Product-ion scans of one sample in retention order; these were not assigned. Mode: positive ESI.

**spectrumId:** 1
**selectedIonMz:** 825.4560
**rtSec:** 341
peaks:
141.019 = 21
159.029 = 24
177.040 = 33
261.060 = 22
353.073 = 28
409.347 = 21
437.342 = 100
438.345 = 34
455.352 = 91
456.355 = 30

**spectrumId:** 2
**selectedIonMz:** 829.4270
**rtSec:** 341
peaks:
262.058 = 16
375.056 = 100
469.334 = 14
539.214 = 40
653.366 = 59
659.201 = 13
662.207 = 16

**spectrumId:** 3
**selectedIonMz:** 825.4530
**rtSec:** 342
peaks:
141.019 = 22
159.029 = 24
177.040 = 27
353.074 = 32
437.343 = 100
438.345 = 40
453.334 = 37
454.341 = 51
455.352 = 97
456.354 = 28

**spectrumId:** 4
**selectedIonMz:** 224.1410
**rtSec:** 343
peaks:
79.054 = 6
91.055 = 5
93.070 = 32
100.112 = 19
101.950 = 14
119.048 = 6
121.065 = 22
143.120 = 6
165.056 = 100
166.058 = 9

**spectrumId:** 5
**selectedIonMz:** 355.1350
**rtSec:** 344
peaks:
123.045 = 49
151.040 = 79
179.035 = 100
189.091 = 53
229.087 = 19
283.061 = 71
301.069 = 38
327.125 = 30
337.106 = 31
339.122 = 49

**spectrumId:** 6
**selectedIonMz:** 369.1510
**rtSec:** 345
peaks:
165.055 = 19
189.091 = 14
193.050 = 26
194.053 = 4
201.092 = 10
229.087 = 21
309.113 = 6
351.122 = 100
352.127 = 24
353.131 = 7

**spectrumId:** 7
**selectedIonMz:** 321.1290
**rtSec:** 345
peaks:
145.054 = 5
161.096 = 8
265.051 = 30
267.065 = 100
268.068 = 12
269.043 = 41
269.056 = 15
283.058 = 21
303.100 = 11
306.084 = 9

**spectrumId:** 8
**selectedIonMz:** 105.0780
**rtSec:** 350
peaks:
66.034 = 100
77.041 = 18
79.054 = 82
80.057 = 56
91.060 = 17
93.054 = 99
95.053 = 22
103.056 = 83

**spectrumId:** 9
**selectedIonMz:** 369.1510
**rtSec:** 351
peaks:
255.062 = 5
285.075 = 58
286.079 = 9
299.131 = 7
313.071 = 100
313.141 = 10
314.074 = 18
315.079 = 5
327.123 = 6
341.137 = 9

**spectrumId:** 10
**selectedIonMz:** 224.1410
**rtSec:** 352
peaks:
60.080 = 4
79.055 = 8
93.069 = 35
94.075 = 4
100.113 = 7
101.951 = 18
119.054 = 4
121.065 = 28
165.055 = 100
166.059 = 12

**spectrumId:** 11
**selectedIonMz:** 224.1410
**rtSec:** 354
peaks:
93.070 = 34
100.113 = 10
101.950 = 15
119.050 = 6
121.065 = 32
122.070 = 5
142.977 = 5
165.055 = 100
166.059 = 10
182.962 = 5

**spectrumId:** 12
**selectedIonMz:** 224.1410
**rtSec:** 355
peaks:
60.082 = 4
79.055 = 7
93.071 = 34
100.113 = 10
101.951 = 15
119.050 = 4
121.065 = 25
138.976 = 4
165.055 = 100
166.059 = 10

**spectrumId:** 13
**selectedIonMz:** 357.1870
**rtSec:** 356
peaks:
123.045 = 38
153.056 = 6
165.055 = 21
179.071 = 8
221.118 = 42
222.121 = 6
235.132 = 10
289.107 = 4
301.107 = 100
302.110 = 20

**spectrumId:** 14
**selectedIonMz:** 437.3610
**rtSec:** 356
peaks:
95.086 = 43
147.117 = 36
163.148 = 92
189.164 = 100
191.180 = 38
201.163 = 49
203.181 = 96
215.178 = 44
255.212 = 61
391.338 = 49

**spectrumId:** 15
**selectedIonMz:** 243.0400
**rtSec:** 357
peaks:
72.045 = 100
76.022 = 14
133.053 = 12
149.030 = 20
153.979 = 71
154.986 = 19
162.079 = 43
164.040 = 29
179.064 = 90
195.059 = 41

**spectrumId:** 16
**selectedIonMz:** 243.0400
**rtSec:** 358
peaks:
72.045 = 100
133.053 = 17
149.030 = 19
153.978 = 72
154.984 = 14
162.079 = 42
164.041 = 30
179.064 = 87
195.059 = 37
197.969 = 12

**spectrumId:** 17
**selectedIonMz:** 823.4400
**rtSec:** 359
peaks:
141.019 = 12
159.030 = 13
177.039 = 12
435.327 = 17
437.342 = 38
438.344 = 10
453.336 = 100
454.338 = 41
455.351 = 62
456.355 = 18

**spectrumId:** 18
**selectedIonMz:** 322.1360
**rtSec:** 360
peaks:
147.045 = 4
189.092 = 13
266.058 = 9
267.064 = 9
279.066 = 100
280.069 = 19
293.082 = 5
305.116 = 4
307.097 = 37
308.101 = 8

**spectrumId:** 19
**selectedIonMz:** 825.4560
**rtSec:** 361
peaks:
141.019 = 15
159.030 = 18
177.040 = 14
317.051 = 12
397.311 = 11
409.347 = 10
437.342 = 59
438.346 = 20
455.353 = 100
456.356 = 33

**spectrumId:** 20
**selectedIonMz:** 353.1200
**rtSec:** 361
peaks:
153.020 = 23
153.058 = 21
219.102 = 43
287.058 = 51
288.055 = 14
297.075 = 37
299.056 = 100
299.093 = 65
300.056 = 16
335.096 = 23

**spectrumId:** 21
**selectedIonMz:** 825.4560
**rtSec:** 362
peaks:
141.019 = 17
159.029 = 18
177.040 = 14
317.050 = 11
397.311 = 9
409.346 = 9
437.341 = 57
438.345 = 17
455.352 = 100
456.355 = 33

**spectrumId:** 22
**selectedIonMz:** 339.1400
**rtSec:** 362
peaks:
123.044 = 25
139.040 = 31
151.039 = 36
163.040 = 37
173.096 = 71
177.091 = 34
229.086 = 96
311.129 = 76
321.112 = 100
322.116 = 24

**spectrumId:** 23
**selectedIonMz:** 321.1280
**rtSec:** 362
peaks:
123.045 = 99
147.044 = 4
147.084 = 4
149.060 = 5
189.091 = 100
203.106 = 7
215.108 = 5
279.065 = 47
280.073 = 9
307.097 = 19

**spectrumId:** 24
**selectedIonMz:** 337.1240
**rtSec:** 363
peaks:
123.044 = 39
151.040 = 43
173.096 = 29
177.093 = 35
203.068 = 36
229.087 = 82
281.078 = 33
311.127 = 100
319.097 = 27
321.110 = 85

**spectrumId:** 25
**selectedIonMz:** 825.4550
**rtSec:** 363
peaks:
141.017 = 12
159.028 = 16
317.051 = 11
397.309 = 11
437.341 = 56
438.337 = 15
453.334 = 11
454.339 = 17
455.351 = 100
456.356 = 37

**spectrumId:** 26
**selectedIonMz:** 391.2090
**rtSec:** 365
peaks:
109.102 = 23
149.025 = 100
151.039 = 40
203.071 = 65
283.097 = 95
284.102 = 15
335.129 = 73
336.129 = 18
349.179 = 73
350.186 = 21

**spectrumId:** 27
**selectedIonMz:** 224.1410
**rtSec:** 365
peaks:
60.081 = 4
79.054 = 10
91.054 = 3
93.070 = 27
100.114 = 7
101.950 = 16
119.049 = 11
121.064 = 29
165.055 = 100
166.058 = 8

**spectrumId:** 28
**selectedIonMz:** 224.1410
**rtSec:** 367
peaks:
60.082 = 5
79.055 = 8
93.071 = 32
100.112 = 7
101.952 = 13
119.052 = 4
121.066 = 25
122.070 = 4
165.055 = 100
166.060 = 10

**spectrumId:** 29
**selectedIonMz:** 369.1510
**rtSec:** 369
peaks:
165.018 = 15
166.047 = 19
189.092 = 42
205.087 = 16
268.261 = 36
313.073 = 31
314.044 = 15
315.085 = 19
351.123 = 100
352.125 = 50

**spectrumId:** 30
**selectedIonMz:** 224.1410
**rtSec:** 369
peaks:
58.065 = 3
79.057 = 5
93.071 = 39
99.968 = 4
101.950 = 23
119.048 = 6
121.064 = 31
143.119 = 5
165.055 = 100
166.059 = 16

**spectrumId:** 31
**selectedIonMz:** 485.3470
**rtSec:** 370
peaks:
191.178 = 40
219.137 = 40
233.155 = 40
261.150 = 82
275.006 = 31
349.012 = 74
421.301 = 52
421.321 = 30
439.323 = 69
467.313 = 100

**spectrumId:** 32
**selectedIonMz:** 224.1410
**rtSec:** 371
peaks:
79.054 = 6
93.071 = 26
100.113 = 7
101.951 = 15
119.049 = 7
121.066 = 25
138.970 = 3
165.055 = 100
166.058 = 11

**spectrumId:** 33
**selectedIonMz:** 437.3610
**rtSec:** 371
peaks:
163.148 = 41
177.166 = 40
189.165 = 100
201.164 = 69
203.179 = 96
235.170 = 40
243.209 = 37
287.200 = 40
299.200 = 53
391.338 = 51

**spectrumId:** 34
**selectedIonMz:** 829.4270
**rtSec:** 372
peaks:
375.053 = 100
653.366 = 79
654.366 = 31

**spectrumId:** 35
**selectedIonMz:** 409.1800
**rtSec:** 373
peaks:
189.093 = 8
203.070 = 100
204.074 = 13
221.078 = 12
289.106 = 13
335.129 = 16
337.144 = 7
391.191 = 84
392.193 = 19
393.196 = 7

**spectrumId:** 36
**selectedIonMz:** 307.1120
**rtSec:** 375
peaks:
265.086 = 4
281.118 = 26
282.121 = 5
289.087 = 5
292.073 = 8
293.081 = 100
294.085 = 20

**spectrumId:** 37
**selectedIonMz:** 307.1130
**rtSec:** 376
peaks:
265.083 = 6
281.117 = 28
282.121 = 6
289.086 = 8
292.075 = 13
293.081 = 100
294.084 = 18
295.085 = 3

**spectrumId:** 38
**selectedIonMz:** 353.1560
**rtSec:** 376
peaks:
123.044 = 83
151.039 = 19
177.054 = 21
179.033 = 17
221.116 = 24
233.120 = 15
297.075 = 59
298.078 = 14
299.055 = 23
299.091 = 100

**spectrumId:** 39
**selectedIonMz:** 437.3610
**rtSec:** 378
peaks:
163.148 = 95
189.165 = 59
191.182 = 45
201.165 = 42
203.179 = 93
215.178 = 40
255.211 = 100
285.180 = 51
381.133 = 55
391.337 = 81

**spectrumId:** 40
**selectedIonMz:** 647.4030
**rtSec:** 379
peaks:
189.093 = 5
297.110 = 5
363.125 = 4
453.337 = 100
454.338 = 32
455.342 = 5
511.213 = 4
539.203 = 11
540.209 = 4

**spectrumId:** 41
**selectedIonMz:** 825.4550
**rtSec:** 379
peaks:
159.032 = 20
177.039 = 33
437.343 = 85
438.342 = 27
439.357 = 100
453.336 = 26
454.340 = 46
455.351 = 94
456.356 = 22
653.357 = 18

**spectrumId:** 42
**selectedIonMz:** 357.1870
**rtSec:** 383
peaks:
135.044 = 8
147.045 = 15
153.055 = 100
154.059 = 12
167.069 = 9
179.072 = 8
191.106 = 58
192.110 = 27
301.108 = 56
302.109 = 12

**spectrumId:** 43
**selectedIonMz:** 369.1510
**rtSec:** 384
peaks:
147.081 = 4
149.024 = 19
167.035 = 83
168.039 = 8
189.092 = 100
190.094 = 13
203.106 = 6
268.263 = 80
269.268 = 14
351.122 = 19

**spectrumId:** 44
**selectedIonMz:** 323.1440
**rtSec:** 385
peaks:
137.023 = 59
163.041 = 18
189.090 = 13
195.073 = 22
195.082 = 12
213.092 = 100
214.097 = 11
217.089 = 12
267.066 = 42
305.118 = 22

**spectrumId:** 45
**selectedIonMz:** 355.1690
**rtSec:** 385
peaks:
137.060 = 100
153.056 = 19
177.055 = 18
231.102 = 35
271.097 = 23
281.081 = 38
299.092 = 72
300.095 = 15
337.107 = 25
337.143 = 33

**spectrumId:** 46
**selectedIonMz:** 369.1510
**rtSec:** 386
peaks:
149.024 = 7
167.034 = 38
168.037 = 4
189.092 = 47
190.095 = 7
268.263 = 100
269.266 = 18
333.203 = 6
351.119 = 9

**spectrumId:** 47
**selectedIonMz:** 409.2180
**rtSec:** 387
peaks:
149.022 = 20
161.059 = 30
165.056 = 18
189.091 = 33
191.107 = 100
203.070 = 29
205.084 = 23
207.103 = 25
353.133 = 52
367.115 = 35

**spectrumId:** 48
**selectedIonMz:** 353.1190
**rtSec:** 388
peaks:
137.061 = 15
153.055 = 100
154.060 = 8
189.091 = 66
190.093 = 8
191.107 = 9
215.105 = 8
261.221 = 23
283.098 = 9
299.089 = 9

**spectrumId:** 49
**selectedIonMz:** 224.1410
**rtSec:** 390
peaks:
58.065 = 5
79.054 = 8
93.070 = 34
94.074 = 4
101.951 = 12
119.051 = 4
121.066 = 35
138.972 = 3
165.055 = 100
166.057 = 9

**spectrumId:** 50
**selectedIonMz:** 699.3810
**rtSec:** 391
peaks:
699.356 = 100
699.435 = 2

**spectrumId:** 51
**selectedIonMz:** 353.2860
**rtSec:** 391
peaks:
95.086 = 9
109.102 = 10
121.101 = 10
135.117 = 12
149.132 = 12
163.148 = 10
173.134 = 9
243.211 = 18
261.221 = 100
262.225 = 18

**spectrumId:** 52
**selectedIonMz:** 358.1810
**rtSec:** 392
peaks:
147.031 = 48
153.056 = 52
209.114 = 35
219.052 = 61
236.859 = 32
277.129 = 58
277.144 = 100
293.055 = 33
315.228 = 46
317.181 = 31

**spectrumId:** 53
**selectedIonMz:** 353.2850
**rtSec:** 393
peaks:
81.069 = 16
135.119 = 21
137.061 = 81
189.091 = 40
207.101 = 69
243.209 = 28
261.222 = 100
262.227 = 37
283.093 = 16
337.140 = 16

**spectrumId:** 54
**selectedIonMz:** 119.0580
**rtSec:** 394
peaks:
58.061 = 5
58.072 = 5
59.071 = 9
77.040 = 42
79.018 = 7
82.053 = 12
91.055 = 100
92.050 = 8
92.058 = 4
109.060 = 4

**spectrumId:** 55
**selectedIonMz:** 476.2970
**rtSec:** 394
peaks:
216.062 = 5
261.219 = 7
304.265 = 16
305.267 = 5
335.259 = 100
336.261 = 21
337.264 = 5
458.267 = 8

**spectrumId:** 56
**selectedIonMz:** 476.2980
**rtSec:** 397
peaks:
184.074 = 15
231.124 = 19
261.210 = 10
304.265 = 68
305.267 = 20
335.258 = 100
336.262 = 17
363.089 = 12
455.095 = 11
476.296 = 18

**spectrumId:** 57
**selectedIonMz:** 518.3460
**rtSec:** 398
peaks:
86.096 = 3
104.107 = 65
105.111 = 4
184.074 = 100
185.077 = 4
335.258 = 4
500.314 = 24
501.319 = 7

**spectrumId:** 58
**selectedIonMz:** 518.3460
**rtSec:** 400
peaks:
86.095 = 4
104.107 = 56
105.110 = 5
179.035 = 6
184.074 = 100
258.112 = 4
261.220 = 4
335.259 = 25
500.311 = 26
501.321 = 10

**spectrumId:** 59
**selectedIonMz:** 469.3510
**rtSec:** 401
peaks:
379.124 = 5
405.314 = 6
423.325 = 8
431.183 = 5
433.312 = 4
439.320 = 29
440.324 = 9
451.320 = 100
452.323 = 33
453.329 = 8

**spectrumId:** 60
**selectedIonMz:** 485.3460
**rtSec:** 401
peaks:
95.087 = 12
187.148 = 24
189.163 = 15
191.146 = 15
219.137 = 36
233.154 = 39
261.148 = 49
421.316 = 15
467.315 = 100
468.324 = 32

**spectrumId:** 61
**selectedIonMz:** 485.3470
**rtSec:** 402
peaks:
187.148 = 60
205.158 = 22
207.173 = 20
219.139 = 29
233.154 = 37
261.151 = 52
365.139 = 31
421.310 = 26
467.316 = 100
468.318 = 22

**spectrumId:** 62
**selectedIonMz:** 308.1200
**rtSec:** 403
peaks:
281.118 = 15
282.120 = 4
293.081 = 100
294.085 = 18

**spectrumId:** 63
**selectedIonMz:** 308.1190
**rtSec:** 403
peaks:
119.050 = 4
281.118 = 10
293.081 = 100
294.085 = 22

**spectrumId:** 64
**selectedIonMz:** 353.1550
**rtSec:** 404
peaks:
153.056 = 73
154.063 = 9
189.092 = 100
190.094 = 17
191.105 = 10
213.091 = 7
297.075 = 65
298.075 = 18
299.056 = 14
323.129 = 23

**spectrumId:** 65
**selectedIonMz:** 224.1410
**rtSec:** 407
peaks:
79.054 = 8
93.070 = 25
100.112 = 4
101.950 = 11
119.047 = 4
121.065 = 35
142.977 = 4
165.055 = 100
166.057 = 6
182.964 = 3

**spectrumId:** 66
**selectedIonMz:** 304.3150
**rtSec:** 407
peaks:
91.055 = 63
107.089 = 14
139.036 = 20
196.046 = 13
212.238 = 100
213.246 = 14
225.079 = 8
289.185 = 10
292.074 = 9
293.081 = 46

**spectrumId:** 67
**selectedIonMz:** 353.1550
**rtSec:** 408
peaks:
147.082 = 4
153.055 = 77
154.058 = 8
177.055 = 4
189.091 = 100
190.095 = 15
213.091 = 14
273.219 = 4

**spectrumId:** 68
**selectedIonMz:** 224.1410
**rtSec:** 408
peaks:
58.065 = 3
79.054 = 13
91.056 = 3
93.070 = 38
100.112 = 4
101.950 = 22
119.048 = 4
121.066 = 35
165.056 = 100
166.059 = 11

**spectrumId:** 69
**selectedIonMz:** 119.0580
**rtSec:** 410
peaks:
58.064 = 5
59.072 = 14
66.039 = 4
67.058 = 4
77.038 = 15
79.017 = 6
80.046 = 3
82.054 = 9
91.055 = 100
93.064 = 5

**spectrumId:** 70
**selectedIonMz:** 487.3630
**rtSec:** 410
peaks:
175.149 = 35
187.148 = 22
191.179 = 68
215.143 = 34
233.154 = 100
237.148 = 58
243.138 = 34
261.150 = 83
469.332 = 51
470.332 = 21

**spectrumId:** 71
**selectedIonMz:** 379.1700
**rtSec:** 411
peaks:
157.097 = 27
189.099 = 44
206.158 = 26
238.804 = 26
323.124 = 51
333.145 = 100
339.268 = 33
341.202 = 38
351.135 = 32
365.135 = 42

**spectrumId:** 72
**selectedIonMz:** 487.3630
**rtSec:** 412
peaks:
175.148 = 38
187.149 = 19
191.178 = 47
215.148 = 19
233.154 = 100
237.150 = 35
243.138 = 17
251.165 = 21
261.149 = 92
469.330 = 40

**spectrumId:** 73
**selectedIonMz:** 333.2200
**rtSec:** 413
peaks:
95.088 = 24
107.084 = 16
123.117 = 14
161.063 = 15
165.089 = 55
252.884 = 50
281.083 = 100

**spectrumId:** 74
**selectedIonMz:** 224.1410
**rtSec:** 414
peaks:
58.065 = 5
79.055 = 9
93.072 = 39
100.112 = 4
101.950 = 16
119.052 = 4
121.066 = 29
138.970 = 4
165.055 = 100
166.058 = 10

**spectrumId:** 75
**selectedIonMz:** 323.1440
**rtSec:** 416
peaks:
123.045 = 100
124.048 = 8
147.045 = 11
189.092 = 23
190.095 = 3
201.090 = 3
269.080 = 4

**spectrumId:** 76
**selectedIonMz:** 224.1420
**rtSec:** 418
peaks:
58.065 = 4
60.080 = 3
79.055 = 7
93.070 = 29
101.949 = 13
121.066 = 27
165.055 = 100
166.058 = 9
207.032 = 9

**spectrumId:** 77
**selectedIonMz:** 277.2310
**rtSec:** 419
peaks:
81.070 = 23
93.070 = 51
95.086 = 23
107.087 = 45
109.101 = 20
121.102 = 64
133.101 = 23
135.118 = 100
149.133 = 51
163.149 = 20

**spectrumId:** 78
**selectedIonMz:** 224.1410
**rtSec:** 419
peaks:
58.064 = 3
79.055 = 8
93.070 = 34
100.112 = 10
101.950 = 11
119.051 = 5
121.065 = 27
165.056 = 100
166.061 = 10
182.962 = 4

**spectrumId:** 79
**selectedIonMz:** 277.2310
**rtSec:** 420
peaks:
79.055 = 19
81.070 = 18
93.070 = 56
95.086 = 20
107.086 = 50
121.102 = 83
133.102 = 20
135.117 = 100
147.118 = 19
149.134 = 54

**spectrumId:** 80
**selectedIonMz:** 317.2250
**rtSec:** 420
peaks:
109.101 = 16
125.096 = 16
136.932 = 40
234.907 = 54
235.107 = 17
273.217 = 19
299.198 = 100
301.203 = 14
301.221 = 30
302.220 = 15

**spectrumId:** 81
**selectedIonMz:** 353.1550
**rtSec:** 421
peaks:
137.061 = 36
149.061 = 21
153.055 = 29
177.056 = 47
177.091 = 15
229.086 = 92
325.144 = 91
326.148 = 20
335.128 = 100
336.133 = 28

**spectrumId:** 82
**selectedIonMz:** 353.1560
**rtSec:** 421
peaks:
137.061 = 35
149.061 = 21
153.055 = 40
177.055 = 55
229.086 = 100
230.089 = 20
325.144 = 73
326.148 = 20
335.129 = 99
336.131 = 19

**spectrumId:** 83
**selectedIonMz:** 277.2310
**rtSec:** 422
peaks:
79.054 = 27
81.070 = 35
93.070 = 61
95.087 = 35
107.086 = 57
121.102 = 86
133.101 = 25
135.118 = 100
149.133 = 61
195.930 = 43

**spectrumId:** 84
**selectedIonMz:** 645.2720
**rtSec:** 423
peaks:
189.092 = 59
267.065 = 11
321.113 = 100
322.115 = 20
443.149 = 42
444.153 = 14
445.163 = 14
469.165 = 15
535.210 = 19
589.187 = 10

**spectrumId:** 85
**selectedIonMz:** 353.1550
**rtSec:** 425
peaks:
109.101 = 11
135.118 = 12
149.130 = 10
153.055 = 100
154.061 = 8
163.150 = 8
229.089 = 8
243.212 = 12
261.220 = 46
315.163 = 14

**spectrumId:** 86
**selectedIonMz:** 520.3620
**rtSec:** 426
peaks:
104.108 = 63
105.111 = 3
184.074 = 100
185.077 = 6
258.111 = 3
337.273 = 3
502.329 = 28
503.333 = 8

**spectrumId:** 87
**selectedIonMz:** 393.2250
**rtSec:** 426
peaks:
149.024 = 47
151.040 = 5
177.055 = 6
195.081 = 5
203.070 = 17
205.087 = 13
213.091 = 11
319.132 = 5
337.144 = 100
338.147 = 25

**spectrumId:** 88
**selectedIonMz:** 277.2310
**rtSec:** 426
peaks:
93.071 = 54
95.086 = 30
107.086 = 38
121.102 = 59
135.118 = 100
149.133 = 39
188.054 = 26
195.931 = 52
195.944 = 17
197.928 = 25

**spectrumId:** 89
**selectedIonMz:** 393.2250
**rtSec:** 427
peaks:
149.024 = 44
150.028 = 5
151.038 = 4
177.056 = 5
195.080 = 6
203.072 = 20
205.086 = 15
213.093 = 13
337.144 = 100
338.148 = 29

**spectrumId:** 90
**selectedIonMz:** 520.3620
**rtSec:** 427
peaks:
104.108 = 65
105.111 = 4
184.074 = 100
185.076 = 10
258.114 = 3
502.329 = 31
503.331 = 8

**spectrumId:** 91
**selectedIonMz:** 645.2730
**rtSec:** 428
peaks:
189.091 = 65
267.065 = 9
321.112 = 100
322.116 = 32
443.148 = 46
444.153 = 16
469.163 = 16
535.214 = 18
589.186 = 11
630.220 = 8

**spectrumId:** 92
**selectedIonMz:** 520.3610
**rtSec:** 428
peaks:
104.108 = 56
177.131 = 3
184.074 = 100
185.077 = 8
502.328 = 26
502.347 = 9
503.330 = 5

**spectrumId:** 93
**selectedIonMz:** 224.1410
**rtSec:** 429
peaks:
60.084 = 3
79.056 = 4
93.070 = 29
94.073 = 4
100.113 = 5
101.951 = 12
119.050 = 5
121.065 = 25
165.055 = 100
166.060 = 12

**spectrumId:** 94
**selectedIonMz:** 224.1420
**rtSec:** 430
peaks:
58.066 = 4
79.055 = 9
91.055 = 4
93.071 = 30
101.950 = 11
119.049 = 4
121.065 = 24
165.056 = 100
166.058 = 10
182.965 = 3

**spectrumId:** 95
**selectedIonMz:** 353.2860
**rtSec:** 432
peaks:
95.085 = 10
109.102 = 11
121.102 = 11
135.117 = 15
149.133 = 12
173.133 = 10
243.211 = 22
261.222 = 100
262.225 = 21
335.258 = 9

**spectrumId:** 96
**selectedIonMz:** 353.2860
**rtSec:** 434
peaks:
149.132 = 11
153.056 = 100
154.058 = 14
187.113 = 41
188.112 = 11
189.091 = 82
261.221 = 46
262.224 = 17
315.197 = 46
316.201 = 11

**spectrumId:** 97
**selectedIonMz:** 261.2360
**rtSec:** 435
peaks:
93.070 = 15
135.119 = 11
136.932 = 100
138.936 = 10
140.925 = 10
161.131 = 11
177.958 = 11
183.056 = 15
219.175 = 23
243.210 = 18

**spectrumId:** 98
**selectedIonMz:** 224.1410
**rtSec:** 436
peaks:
79.053 = 10
93.070 = 31
101.951 = 13
119.052 = 5
121.065 = 32
165.055 = 100
166.061 = 13
182.958 = 3

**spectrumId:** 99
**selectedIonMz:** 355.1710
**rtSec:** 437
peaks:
147.044 = 14
153.055 = 99
154.059 = 9
179.071 = 10
189.092 = 100
190.094 = 15
215.106 = 5
339.123 = 3

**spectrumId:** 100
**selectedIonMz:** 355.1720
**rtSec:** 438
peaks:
147.044 = 11
153.056 = 93
154.058 = 7
179.070 = 10
189.091 = 100
190.095 = 15
215.105 = 5
339.121 = 3

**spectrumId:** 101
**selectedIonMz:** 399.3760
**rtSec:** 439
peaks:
283.263 = 15
296.295 = 100
297.299 = 23

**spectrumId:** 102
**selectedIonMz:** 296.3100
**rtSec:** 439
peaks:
71.089 = 33
93.070 = 30
95.086 = 47
97.102 = 41
253.196 = 32
256.266 = 97
261.226 = 46
278.219 = 42
279.230 = 100
281.193 = 53

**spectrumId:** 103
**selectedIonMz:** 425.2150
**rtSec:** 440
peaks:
189.092 = 7
191.107 = 9
301.070 = 12
313.072 = 100
314.075 = 15
343.130 = 9
350.111 = 7
351.122 = 14
369.133 = 86
370.138 = 23

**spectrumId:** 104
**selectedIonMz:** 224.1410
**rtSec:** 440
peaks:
58.066 = 5
60.081 = 4
79.053 = 7
93.071 = 30
94.073 = 3
101.951 = 10
119.050 = 4
121.066 = 29
165.056 = 100
166.059 = 5

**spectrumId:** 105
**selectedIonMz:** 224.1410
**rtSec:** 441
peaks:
58.066 = 6
60.082 = 5
79.053 = 8
93.070 = 40
100.113 = 5
101.951 = 21
119.047 = 6
121.065 = 36
165.055 = 100
166.056 = 17

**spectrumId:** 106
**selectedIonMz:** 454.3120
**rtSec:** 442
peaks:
115.076 = 8
179.141 = 6
282.279 = 10
301.142 = 8
313.276 = 100
314.279 = 23
413.270 = 38
414.262 = 15
435.317 = 11
437.306 = 14

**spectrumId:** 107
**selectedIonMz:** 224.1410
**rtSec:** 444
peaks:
79.054 = 6
93.070 = 24
99.968 = 4
101.950 = 12
119.048 = 6
121.066 = 25
165.055 = 100
166.059 = 8

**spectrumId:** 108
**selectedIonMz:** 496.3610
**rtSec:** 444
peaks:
104.108 = 62
105.111 = 3
184.075 = 100
185.078 = 5
258.111 = 3
313.275 = 3
478.329 = 29
479.334 = 8

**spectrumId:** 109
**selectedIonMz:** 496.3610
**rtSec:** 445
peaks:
104.108 = 60
105.110 = 3
184.074 = 100
185.076 = 5
313.273 = 3
478.330 = 23
479.335 = 6

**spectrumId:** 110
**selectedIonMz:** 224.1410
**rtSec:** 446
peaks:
79.055 = 10
93.070 = 42
100.114 = 7
101.951 = 22
109.104 = 4
119.049 = 5
121.065 = 38
137.966 = 5
165.055 = 100
166.062 = 13

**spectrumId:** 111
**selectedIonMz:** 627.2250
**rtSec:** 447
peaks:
415.156 = 100
455.082 = 51
585.371 = 54

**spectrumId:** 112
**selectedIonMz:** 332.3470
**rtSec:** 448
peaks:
91.055 = 62
240.268 = 100
241.270 = 12
252.881 = 12

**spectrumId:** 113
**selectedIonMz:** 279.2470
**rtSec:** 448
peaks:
67.055 = 31
81.070 = 90
95.086 = 100
109.102 = 47
123.117 = 42
135.117 = 20
137.134 = 39
149.134 = 20
173.133 = 21
209.155 = 18

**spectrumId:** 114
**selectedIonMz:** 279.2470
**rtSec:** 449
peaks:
67.055 = 30
81.070 = 80
95.086 = 100
109.100 = 35
123.117 = 41
135.117 = 17
137.133 = 36
151.148 = 14
173.133 = 24
209.154 = 13

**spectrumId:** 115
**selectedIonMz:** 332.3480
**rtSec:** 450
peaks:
91.055 = 46
240.269 = 100
241.270 = 30
252.881 = 10

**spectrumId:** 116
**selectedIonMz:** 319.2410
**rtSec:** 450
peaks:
95.086 = 13
199.149 = 11
237.117 = 15
255.215 = 11
279.089 = 14
279.217 = 13
300.241 = 20
301.215 = 100
305.075 = 19
306.086 = 26

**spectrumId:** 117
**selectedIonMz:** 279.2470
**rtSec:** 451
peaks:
67.055 = 26
81.071 = 100
95.087 = 84
109.102 = 68
123.116 = 35
135.118 = 32
137.133 = 30
149.133 = 24
173.131 = 33
197.925 = 25

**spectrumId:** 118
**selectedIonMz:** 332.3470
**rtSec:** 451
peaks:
91.053 = 42
240.269 = 100
241.270 = 12
252.882 = 14
291.136 = 5
293.215 = 5

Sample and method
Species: Camellia sinensis
Material: green tea
Title: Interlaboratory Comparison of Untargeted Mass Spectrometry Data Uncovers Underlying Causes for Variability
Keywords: natural products, green tea, comparison
